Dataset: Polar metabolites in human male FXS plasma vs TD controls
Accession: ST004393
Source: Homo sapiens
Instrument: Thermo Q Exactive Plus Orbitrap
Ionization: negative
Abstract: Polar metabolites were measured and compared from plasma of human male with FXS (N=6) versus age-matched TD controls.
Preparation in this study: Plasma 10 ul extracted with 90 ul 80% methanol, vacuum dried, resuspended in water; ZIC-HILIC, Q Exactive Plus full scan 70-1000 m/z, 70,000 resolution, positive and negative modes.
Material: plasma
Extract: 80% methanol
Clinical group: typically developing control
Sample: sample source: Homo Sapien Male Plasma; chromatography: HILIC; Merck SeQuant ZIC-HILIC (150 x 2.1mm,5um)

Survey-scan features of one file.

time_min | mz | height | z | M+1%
5.66 | 99.044 | 9.1e4 | - | -
5.66 | 95.013 | 6.8e4 | - | -
5.69 | 140.985 | 1.5e5 | - | -
5.69 | 381.975 | 7.3e4 | - | -
5.69 | 137.986 | 7.3e4 | - | -
5.71 | 169.097 | 4.4e5 | - | -
5.71 | 178.072 | 1.4e5 | - | -
5.71 | 152.034 | 8.3e4 | - | -
5.71 | 343.064 | 6.7e4 | - | -
5.71 | 162.041 | 6.6e4 | - | -
5.73 | 89.013 | 2.0e5 | - | -
5.73 | 182.046 | 1.5e5 | - | -
5.73 | 170.046 | 1.2e5 | - | -
5.73 | 324.005 | 1.2e5 | - | -
5.73 | 201.089 | 1.1e5 | - | -
5.73 | 172.051 | 1.1e5 | - | -
5.73 | 245.078 | 1.0e5 | - | -
5.73 | 172.070 | 1.0e5 | - | -
5.73 | 354.107 | 9.7e4 | - | -
5.73 | 180.077 | 9.6e4 | - | -
5.73 | 158.054 | 9.2e4 | - | -
5.73 | 89.036 | 8.8e4 | - | -
5.73 | 381.076 | 8.4e4 | 1 | 17
5.73 | 156.066 | 7.3e4 | - | -
5.73 | 257.079 | 6.7e4 | - | -
5.73 | 137.071 | 6.7e4 | - | -
5.76 | 139.006 | 2.8e5 | - | -
5.76 | 150.038 | 1.6e5 | - | -
5.76 | 216.033 | 1.6e5 | - | -
5.76 | 238.128 | 1.6e5 | - | -
5.76 | 147.029 | 1.5e5 | - | -
5.76 | 218.104 | 1.2e5 | - | -
5.76 | 94.983 | 1.2e5 | - | -
5.76 | 399.986 | 8.0e4 | - | -
5.76 | 195.067 | 7.6e4 | - | -
5.76 | 191.019 | 7.4e4 | - | -
5.76 | 170.081 | 6.8e4 | - | -
5.78 | 116.049 | 4.1e5 | - | -
5.78 | 154.057 | 4.0e5 | - | -
5.78 | 414.171 | 2.3e5 | - | -
